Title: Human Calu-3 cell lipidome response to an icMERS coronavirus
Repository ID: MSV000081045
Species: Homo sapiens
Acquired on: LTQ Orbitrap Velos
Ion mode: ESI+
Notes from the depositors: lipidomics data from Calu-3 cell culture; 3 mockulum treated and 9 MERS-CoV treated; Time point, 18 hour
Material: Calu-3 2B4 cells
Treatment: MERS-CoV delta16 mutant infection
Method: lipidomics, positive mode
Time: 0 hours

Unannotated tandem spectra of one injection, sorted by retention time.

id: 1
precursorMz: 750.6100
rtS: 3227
peaks:
  - [732.6537, 401]
  - [609.6075, 393]
  - [392.3426, 570]
  - [391.3409, 999]
  - [390.3425, 644]
  - [389.3282, 133]
  - [388.3152, 89]
  - [361.3458, 208]
  - [360.3144, 279]
  - [359.3031, 147]
  - [187.0251, 84]
  - [186.0119, 363]
  - [185.0142, 320]
  - [184.0101, 719]

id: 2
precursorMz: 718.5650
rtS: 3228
peaks:
  - [577.5789, 81]
  - [576.6006, 131]
  - [477.3796, 51]
  - [476.3622, 34]
  - [185.9805, 25]
  - [184.9558, 192]
  - [184.0618, 999]

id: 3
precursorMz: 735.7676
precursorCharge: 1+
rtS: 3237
peaks:
  - [387.2898, 227]
  - [376.2612, 20]
  - [369.3920, 999]
  - [368.3891, 996]
  - [361.2737, 51]
  - [350.2457, 38]
  - [252.2691, 23]
  - [185.0773, 33]
  - [184.0734, 162]

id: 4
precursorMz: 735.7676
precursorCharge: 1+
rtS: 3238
peaks:
  - [718.5600, 38]
  - [387.2731, 81]
  - [376.2536, 96]
  - [369.3880, 999]
  - [368.4333, 968]
  - [361.3519, 25]
  - [350.2361, 148]

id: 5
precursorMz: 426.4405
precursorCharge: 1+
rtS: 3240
peaks:
  - [409.5028, 182]
  - [408.4787, 999]
  - [396.4109, 35]
  - [391.4342, 24]
  - [366.4449, 40]
  - [354.4120, 32]
  - [300.3420, 70]
  - [297.3417, 44]
  - [296.3096, 571]
  - [268.3253, 96]
  - [254.2516, 40]
  - [198.1658, 50]
  - [171.2136, 26]
  - [170.1036, 253]

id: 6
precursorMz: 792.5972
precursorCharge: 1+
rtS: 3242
peaks:
  - [652.2669, 28]
  - [651.6262, 999]
  - [607.6655, 333]
  - [606.7873, 83]
  - [605.6809, 45]
  - [184.9398, 28]
  - [184.0321, 528]

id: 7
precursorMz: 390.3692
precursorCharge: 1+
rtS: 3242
peaks:
  - [373.4359, 43]
  - [372.4307, 178]
  - [371.7498, 41]
  - [362.3410, 50]
  - [347.3581, 53]
  - [333.3094, 26]
  - [306.2968, 32]
  - [292.2760, 999]
  - [232.2261, 23]
  - [222.2266, 38]
  - [202.1917, 27]
  - [200.2492, 26]
  - [191.1680, 26]
  - [142.0075, 28]

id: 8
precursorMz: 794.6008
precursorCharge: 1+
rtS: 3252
peaks:
  - [736.2144, 21]
  - [735.5989, 529]
  - [653.6335, 110]
  - [652.6552, 62]
  - [611.6314, 123]
  - [185.9807, 24]
  - [184.9938, 189]
  - [184.0304, 999]

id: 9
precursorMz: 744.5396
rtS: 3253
peaks:
  - [701.6273, 31]
  - [685.5707, 27]
  - [684.5856, 54]
  - [603.6133, 999]
  - [602.6981, 123]
  - [601.6199, 82]
  - [185.9780, 22]
  - [185.0017, 89]
  - [183.9980, 380]

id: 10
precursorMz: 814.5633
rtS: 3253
peaks:
  - [814.5729, 124]
  - [756.5026, 302]
  - [755.4988, 999]
  - [674.5208, 56]
  - [673.5167, 169]
  - [632.5102, 135]
  - [631.5063, 460]
  - [630.5536, 83]
  - [629.5500, 126]
  - [609.5244, 131]
  - [207.9985, 67]
  - [184.0736, 96]
  - [164.0086, 104]
  - [146.9820, 154]

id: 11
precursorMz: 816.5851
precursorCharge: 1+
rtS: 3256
peaks:
  - [773.5848, 68]
  - [772.5673, 47]
  - [757.5306, 697]
  - [756.5607, 649]
  - [755.5551, 49]
  - [718.4698, 53]
  - [675.5612, 105]
  - [674.5840, 38]
  - [631.6129, 657]
  - [630.6368, 24]
  - [605.6080, 101]
  - [550.3619, 159]
  - [506.4005, 34]
  - [183.9868, 999]

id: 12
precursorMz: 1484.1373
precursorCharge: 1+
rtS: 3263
peaks:
  - [1425.1355, 59]
  - [949.6892, 82]
  - [901.7158, 35]
  - [792.6375, 22]
  - [780.6683, 130]
  - [768.6489, 39]
  - [767.6584, 55]
  - [766.6360, 723]
  - [732.6920, 106]
  - [718.6808, 999]
  - [717.8184, 63]
  - [716.6879, 30]

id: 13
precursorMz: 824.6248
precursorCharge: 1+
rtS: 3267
peaks:
  - [806.7755, 52]
  - [766.6985, 301]
  - [765.6174, 123]
  - [764.8231, 26]
  - [742.7579, 134]
  - [726.8037, 42]
  - [723.5732, 72]
  - [683.7245, 58]
  - [639.6647, 999]
  - [625.6139, 264]
  - [611.7204, 34]
  - [222.0396, 24]
  - [185.0945, 37]
  - [184.0380, 225]

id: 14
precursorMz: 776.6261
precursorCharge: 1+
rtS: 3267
peaks:
  - [187.0817, 47]
  - [186.0777, 214]
  - [185.0770, 205]
  - [184.0733, 999]
  - [124.9997, 27]

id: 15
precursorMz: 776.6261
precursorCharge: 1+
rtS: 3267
peaks:
  - [733.5729, 22]
  - [718.6650, 22]
  - [717.6440, 31]
  - [635.6412, 153]
  - [607.6005, 177]
  - [591.6306, 999]
  - [578.3180, 26]
  - [577.6099, 693]
  - [389.3626, 26]
  - [186.0053, 24]
  - [185.0236, 30]
  - [184.0189, 127]

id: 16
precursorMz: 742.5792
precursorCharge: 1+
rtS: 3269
peaks:
  - [683.5356, 80]
  - [682.5565, 180]
  - [602.2999, 29]
  - [601.5708, 999]
  - [184.0187, 317]

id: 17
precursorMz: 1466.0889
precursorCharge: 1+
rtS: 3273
peaks:
  - [1407.1101, 102]
  - [918.7037, 717]
  - [917.6746, 538]
  - [748.5925, 242]
  - [747.5977, 270]
  - [746.6251, 297]
  - [735.6224, 470]
  - [734.6218, 999]
  - [733.8513, 103]
  - [732.6038, 962]
  - [731.6661, 308]
  - [720.6735, 237]
  - [719.6189, 376]
  - [718.6501, 148]

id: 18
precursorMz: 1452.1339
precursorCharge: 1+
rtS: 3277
peaks:
  - [1393.1624, 44]
  - [917.7253, 86]
  - [901.8309, 32]
  - [748.6936, 129]
  - [735.6941, 62]
  - [734.6923, 618]
  - [732.7576, 98]
  - [719.6932, 61]
  - [718.6765, 999]
  - [716.7399, 26]

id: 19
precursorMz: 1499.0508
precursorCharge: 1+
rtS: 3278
peaks:
  - [1132.2432, 499]
  - [951.7524, 755]
  - [793.7429, 511]
  - [792.7572, 552]
  - [768.7573, 503]
  - [767.7102, 999]
  - [766.7104, 643]
  - [765.6150, 544]
  - [764.7010, 735]
  - [757.7427, 734]
  - [756.5860, 808]
  - [749.6081, 546]
  - [732.7616, 568]
  - [706.5907, 584]

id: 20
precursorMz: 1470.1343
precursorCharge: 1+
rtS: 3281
peaks:
  - [1411.2045, 56]
  - [919.7927, 40]
  - [918.8136, 60]
  - [917.7281, 29]
  - [750.7238, 78]
  - [749.7277, 159]
  - [748.7234, 85]
  - [736.6830, 514]
  - [735.7107, 999]
  - [734.7662, 606]

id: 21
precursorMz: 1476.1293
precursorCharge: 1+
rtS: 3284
peaks:
  - [1417.1221, 57]
  - [925.7015, 46]
  - [917.6968, 85]
  - [756.6881, 123]
  - [748.6849, 124]
  - [742.6426, 999]
  - [734.6304, 910]

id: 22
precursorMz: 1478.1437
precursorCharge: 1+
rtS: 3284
peaks:
  - [1419.1504, 89]
  - [917.8141, 73]
  - [760.6448, 32]
  - [758.6930, 127]
  - [757.7217, 41]
  - [749.7002, 48]
  - [748.6538, 122]
  - [744.6730, 999]
  - [743.6771, 353]
  - [742.6967, 187]
  - [736.6467, 158]
  - [735.6532, 335]
  - [734.6439, 659]
  - [718.7355, 49]

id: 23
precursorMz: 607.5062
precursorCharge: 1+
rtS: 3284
peaks:
  - [589.6202, 131]
  - [551.4094, 272]
  - [353.3922, 70]
  - [309.2285, 46]
  - [299.3264, 45]
  - [279.2921, 999]
  - [277.3207, 39]
  - [268.3104, 44]
  - [267.2694, 73]
  - [266.2706, 107]
  - [265.2859, 133]
  - [225.2255, 35]
  - [149.0810, 32]
  - [135.0998, 52]

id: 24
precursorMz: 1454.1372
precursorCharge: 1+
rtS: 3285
peaks:
  - [1394.0508, 61]
  - [918.6770, 104]
  - [917.6504, 81]
  - [902.7394, 39]
  - [749.6359, 138]
  - [748.6406, 118]
  - [736.6010, 126]
  - [735.6249, 645]
  - [734.6702, 585]
  - [733.7345, 120]
  - [732.6713, 98]
  - [720.6227, 214]
  - [719.6285, 999]
  - [718.6639, 914]

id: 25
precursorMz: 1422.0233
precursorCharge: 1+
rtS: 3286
peaks:
  - [1100.5055, 25]
  - [1028.6760, 24]
  - [805.3165, 28]
  - [722.9686, 24]
  - [653.3807, 29]
  - [385.2734, 399]
  - [364.2607, 139]
  - [311.2580, 219]
  - [292.0866, 25]
  - [279.2686, 71]
  - [266.2830, 54]
  - [184.0733, 999]
  - [124.9995, 43]
  - [121.1017, 27]

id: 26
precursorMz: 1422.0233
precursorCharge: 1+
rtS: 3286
peaks:
  - [970.8231, 104]
  - [896.8508, 88]
  - [748.6133, 999]
  - [730.6180, 40]
  - [718.7213, 38]
  - [704.7791, 20]
  - [674.6017, 162]
  - [607.6078, 70]
  - [533.5959, 28]
  - [385.3318, 148]
  - [364.3058, 271]

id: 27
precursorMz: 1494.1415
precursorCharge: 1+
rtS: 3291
peaks:
  - [1435.1323, 57]
  - [943.7396, 62]
  - [917.7251, 58]
  - [774.6906, 148]
  - [760.7014, 999]
  - [748.6833, 130]
  - [734.6861, 898]

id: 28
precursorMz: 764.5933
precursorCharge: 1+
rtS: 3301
peaks:
  - [705.5729, 55]
  - [186.9823, 127]
  - [185.9951, 507]
  - [184.9886, 493]
  - [183.9920, 999]

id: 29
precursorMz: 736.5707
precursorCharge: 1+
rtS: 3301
peaks:
  - [378.3236, 46]
  - [186.0533, 129]
  - [185.0373, 236]
  - [184.0107, 999]

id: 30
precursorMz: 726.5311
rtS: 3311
peaks:
  - [708.6195, 289]
  - [707.6572, 298]
  - [602.6016, 37]
  - [601.6207, 102]
  - [600.6123, 22]
  - [366.2885, 361]
  - [365.2917, 999]
  - [364.3116, 877]
  - [363.3898, 178]
  - [362.3232, 363]
  - [361.3157, 221]
  - [266.3249, 35]

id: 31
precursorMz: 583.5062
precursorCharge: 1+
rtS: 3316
peaks:
  - [565.6053, 258]
  - [547.6990, 60]
  - [509.6206, 69]
  - [297.2616, 37]
  - [287.2643, 54]
  - [285.2487, 131]
  - [279.2794, 999]
  - [277.2576, 50]
  - [269.2348, 161]
  - [267.2512, 63]
  - [261.3132, 51]
  - [203.1404, 80]
  - [201.1091, 59]
  - [171.0659, 40]

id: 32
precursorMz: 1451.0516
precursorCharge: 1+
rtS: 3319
peaks:
  - [949.7664, 143]
  - [948.7577, 278]
  - [947.5975, 161]
  - [727.6111, 408]
  - [726.5781, 984]
  - [725.5969, 999]
  - [724.6632, 523]
  - [585.5981, 123]
  - [584.6118, 87]
  - [366.2816, 114]
  - [365.2531, 322]
  - [364.2449, 394]
  - [362.2935, 116]
  - [361.3433, 94]

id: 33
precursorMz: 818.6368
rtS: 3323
peaks:
  - [800.7354, 25]
  - [760.6114, 610]
  - [759.6008, 302]
  - [758.6904, 37]
  - [720.6074, 28]
  - [677.6368, 510]
  - [663.5659, 23]
  - [633.7617, 210]
  - [632.7464, 47]
  - [631.7321, 32]
  - [552.4833, 71]
  - [506.5085, 20]
  - [184.8638, 23]
  - [184.0089, 999]

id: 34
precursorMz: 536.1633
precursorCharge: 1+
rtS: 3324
peaks:
  - [415.0374, 514]
  - [359.0291, 109]
  - [344.9768, 164]
  - [341.0181, 160]
  - [326.9660, 128]
  - [299.0620, 674]
  - [281.0515, 999]
  - [239.0954, 40]
  - [225.0431, 32]
  - [223.0640, 104]
  - [221.0847, 141]
  - [167.0557, 56]
  - [149.0450, 467]
  - [147.0658, 140]

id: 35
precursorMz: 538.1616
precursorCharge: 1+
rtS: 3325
peaks:
  - [417.0350, 833]
  - [416.0372, 158]
  - [346.9744, 219]
  - [343.0157, 212]
  - [328.9637, 147]
  - [301.0592, 677]
  - [300.0623, 303]
  - [299.0616, 608]
  - [283.0486, 999]
  - [282.0516, 409]
  - [281.0514, 859]
  - [151.0417, 196]
  - [149.0450, 764]
  - [147.0658, 206]

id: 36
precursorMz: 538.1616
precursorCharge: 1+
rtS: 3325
peaks:
  - [521.0937, 999]
  - [505.1382, 479]
  - [504.3591, 37]
  - [301.0202, 32]
  - [299.0374, 30]
  - [283.0059, 156]
  - [282.0378, 65]
  - [281.0258, 121]

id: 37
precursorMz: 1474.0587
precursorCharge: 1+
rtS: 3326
peaks:
  - [1440.7721, 194]
  - [973.8909, 299]
  - [948.0760, 350]
  - [768.6581, 171]
  - [751.6674, 700]
  - [750.7096, 999]
  - [745.6866, 248]
  - [744.7314, 161]
  - [732.3897, 164]
  - [730.9026, 183]
  - [725.5548, 603]
  - [724.6583, 542]
  - [609.4874, 145]
  - [364.3011, 771]

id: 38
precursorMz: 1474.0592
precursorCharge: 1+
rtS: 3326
peaks:
  - [973.0492, 366]
  - [947.0394, 180]
  - [750.6241, 999]
  - [744.8239, 116]
  - [730.7975, 253]
  - [724.7480, 527]
  - [723.9791, 105]
  - [706.6583, 114]
  - [609.4347, 58]
  - [583.7201, 152]
  - [390.3220, 228]
  - [387.4221, 157]
  - [364.3220, 384]
  - [361.2721, 103]

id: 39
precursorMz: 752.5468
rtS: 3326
peaks:
  - [734.6042, 496]
  - [693.6219, 308]
  - [611.5373, 89]
  - [392.2701, 244]
  - [391.2775, 339]
  - [390.2805, 200]
  - [389.2770, 415]
  - [388.2579, 524]
  - [387.2662, 261]
  - [366.2528, 474]
  - [365.2403, 999]
  - [364.2656, 747]
  - [362.2833, 92]
  - [361.2961, 62]

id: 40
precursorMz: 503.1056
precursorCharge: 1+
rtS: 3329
peaks:
  - [415.0375, 268]
  - [399.0051, 26]
  - [359.0291, 137]
  - [344.9768, 400]
  - [341.0183, 189]
  - [326.9663, 311]
  - [324.9867, 26]
  - [299.0620, 590]
  - [281.0516, 847]
  - [239.0954, 75]
  - [221.0847, 244]
  - [167.0557, 115]
  - [149.0451, 999]
  - [147.0659, 309]

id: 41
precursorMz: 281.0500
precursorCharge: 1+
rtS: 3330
peaks:
  - [267.0928, 347]
  - [265.0816, 812]
  - [264.2910, 310]
  - [263.3315, 999]
  - [262.2121, 183]
  - [245.2216, 431]
  - [227.0730, 131]
  - [223.1357, 225]
  - [221.1488, 284]
  - [196.1930, 142]
  - [193.1938, 233]
  - [151.1163, 348]
  - [149.0978, 211]
  - [123.0886, 328]

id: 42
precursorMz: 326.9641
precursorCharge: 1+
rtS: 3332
peaks:
  - [309.2006, 140]
  - [308.3450, 240]
  - [299.1852, 180]
  - [296.1945, 121]
  - [293.2380, 203]
  - [283.2039, 187]
  - [271.3253, 168]
  - [267.1113, 303]
  - [256.2722, 98]
  - [251.0875, 999]
  - [225.1809, 254]
  - [207.1330, 101]
  - [193.1047, 126]
  - [133.0893, 156]

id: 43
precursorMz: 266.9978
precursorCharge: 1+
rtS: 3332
peaks:
  - [224.9793, 999]

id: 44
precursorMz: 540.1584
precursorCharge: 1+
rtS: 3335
peaks:
  - [419.0329, 685]
  - [417.0343, 240]
  - [303.0562, 289]
  - [302.0591, 248]
  - [301.0590, 686]
  - [300.0626, 206]
  - [299.0615, 195]
  - [285.0459, 426]
  - [284.0488, 304]
  - [283.0486, 999]
  - [282.0519, 257]
  - [281.0512, 305]
  - [151.0416, 421]
  - [149.0449, 597]

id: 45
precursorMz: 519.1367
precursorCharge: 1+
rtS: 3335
peaks:
  - [415.0373, 232]
  - [359.0282, 103]
  - [344.9769, 253]
  - [341.0183, 138]
  - [326.9661, 149]
  - [299.0617, 649]
  - [281.0512, 999]
  - [239.0948, 45]
  - [225.0434, 30]
  - [223.0641, 69]
  - [221.0847, 159]
  - [167.0552, 77]
  - [149.0448, 583]
  - [147.0659, 181]

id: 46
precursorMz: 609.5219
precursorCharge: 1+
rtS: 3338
peaks:
  - [591.6103, 381]
  - [573.6464, 60]
  - [535.6118, 76]
  - [517.5445, 67]
  - [311.2552, 70]
  - [305.2683, 211]
  - [287.3072, 73]
  - [285.2475, 78]
  - [279.2631, 999]
  - [277.3114, 56]
  - [269.2211, 61]
  - [203.1775, 46]
  - [199.1699, 55]
  - [171.0692, 49]

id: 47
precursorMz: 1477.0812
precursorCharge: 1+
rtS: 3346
peaks:
  - [1418.2070, 579]
  - [787.7405, 739]
  - [786.8344, 643]
  - [761.7783, 940]
  - [760.7386, 916]
  - [751.7160, 438]
  - [745.7037, 892]
  - [744.6271, 646]
  - [733.7281, 999]
  - [732.7676, 725]
  - [717.7043, 989]
  - [716.6493, 718]
  - [691.6295, 685]
  - [690.6750, 654]

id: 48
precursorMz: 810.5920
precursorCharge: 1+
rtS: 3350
peaks:
  - [751.5923, 291]
  - [750.7758, 999]
  - [750.0709, 161]
  - [627.7150, 69]
  - [626.7433, 199]
  - [625.7472, 36]
  - [184.1163, 164]

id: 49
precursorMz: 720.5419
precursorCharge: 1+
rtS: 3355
peaks:
  - [579.5261, 374]
  - [578.5230, 56]
  - [577.5202, 33]
  - [186.0777, 29]
  - [185.0772, 108]
  - [184.0733, 999]
  - [124.9997, 27]
  - [109.1011, 27]
  - [95.0853, 29]

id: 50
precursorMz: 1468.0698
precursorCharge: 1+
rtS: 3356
peaks:
  - [967.8390, 88]
  - [751.7307, 781]
  - [750.6858, 999]
  - [747.9686, 111]
  - [736.7280, 109]
  - [735.7264, 198]
  - [734.7430, 312]
  - [733.8588, 283]
  - [719.7510, 284]
  - [718.7565, 319]
  - [578.7555, 212]
  - [577.7750, 240]
  - [390.3750, 118]
  - [364.3745, 257]

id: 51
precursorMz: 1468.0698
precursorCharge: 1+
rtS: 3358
peaks:
  - [940.8250, 90]
  - [761.7772, 78]
  - [760.7202, 84]
  - [750.5649, 999]
  - [749.4913, 131]
  - [735.6996, 122]
  - [734.6082, 248]
  - [733.7194, 138]
  - [718.6503, 350]
  - [577.5424, 992]
  - [390.3332, 191]
  - [387.2982, 76]
  - [364.4254, 86]
  - [361.0935, 65]

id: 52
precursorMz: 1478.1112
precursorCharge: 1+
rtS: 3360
peaks:
  - [1420.1621, 142]
  - [944.6985, 93]
  - [787.9310, 274]
  - [775.9379, 137]
  - [761.6825, 654]
  - [760.7206, 454]
  - [748.6191, 129]
  - [745.7097, 166]
  - [733.7217, 150]
  - [732.6672, 118]
  - [719.7036, 940]
  - [718.5427, 999]
  - [693.7300, 487]
  - [692.6834, 251]

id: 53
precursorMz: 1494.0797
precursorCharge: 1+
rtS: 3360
peaks:
  - [1435.1503, 85]
  - [943.7319, 110]
  - [917.5271, 90]
  - [776.6442, 245]
  - [774.6506, 123]
  - [762.6416, 171]
  - [761.6804, 318]
  - [760.6534, 999]
  - [748.6703, 138]
  - [734.6422, 851]
  - [733.6716, 449]
  - [732.7347, 257]
  - [577.6119, 114]
  - [390.2681, 90]

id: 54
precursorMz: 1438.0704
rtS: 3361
peaks:
  - [720.6302, 308]
  - [719.6292, 632]
  - [718.6659, 401]
  - [718.0244, 63]
  - [579.6255, 424]
  - [578.6073, 999]
  - [577.6281, 712]

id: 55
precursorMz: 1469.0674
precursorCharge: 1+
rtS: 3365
peaks:
  - [1410.0486, 137]
  - [894.7814, 129]
  - [768.7327, 118]
  - [753.6571, 556]
  - [752.7041, 999]
  - [751.4438, 379]
  - [720.8018, 200]
  - [720.1024, 136]
  - [719.4443, 397]
  - [718.5104, 304]
  - [612.7310, 581]
  - [611.6163, 628]
  - [577.6372, 358]
  - [308.0657, 99]

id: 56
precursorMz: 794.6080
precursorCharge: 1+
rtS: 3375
peaks:
  - [734.6262, 37]
  - [653.6422, 999]
  - [652.7181, 216]
  - [651.7253, 40]
  - [184.0231, 266]

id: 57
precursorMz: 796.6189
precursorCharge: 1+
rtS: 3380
peaks:
  - [737.5759, 432]
  - [736.7533, 31]
  - [655.6182, 161]
  - [654.6572, 109]
  - [653.6638, 26]
  - [613.5787, 101]
  - [184.9781, 108]
  - [183.9958, 999]

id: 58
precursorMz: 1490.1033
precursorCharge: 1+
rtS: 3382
peaks:
  - [786.7770, 29]
  - [772.7527, 48]
  - [771.7676, 28]
  - [770.8016, 28]
  - [746.6545, 408]
  - [745.6594, 629]
  - [744.6270, 448]
  - [732.6605, 29]
  - [720.7598, 25]
  - [704.5978, 22]
  - [605.6306, 377]
  - [604.6119, 999]
  - [603.6072, 712]

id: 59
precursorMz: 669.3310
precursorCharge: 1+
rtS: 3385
peaks:
  - [652.2673, 776]
  - [651.0597, 58]
  - [650.1512, 23]
  - [340.0019, 340]
  - [326.3750, 33]
  - [295.2574, 999]
  - [277.2623, 139]

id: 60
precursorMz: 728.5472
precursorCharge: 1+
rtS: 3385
peaks:
  - [676.6824, 32]
  - [603.5027, 32]
  - [366.2676, 92]
  - [365.2949, 689]
  - [364.2925, 999]
  - [363.2899, 513]
  - [268.2897, 37]
  - [267.2867, 96]
  - [266.2842, 69]
  - [146.9818, 39]
  - [121.1006, 33]
  - [109.1010, 46]
  - [96.0886, 33]
  - [95.0853, 76]
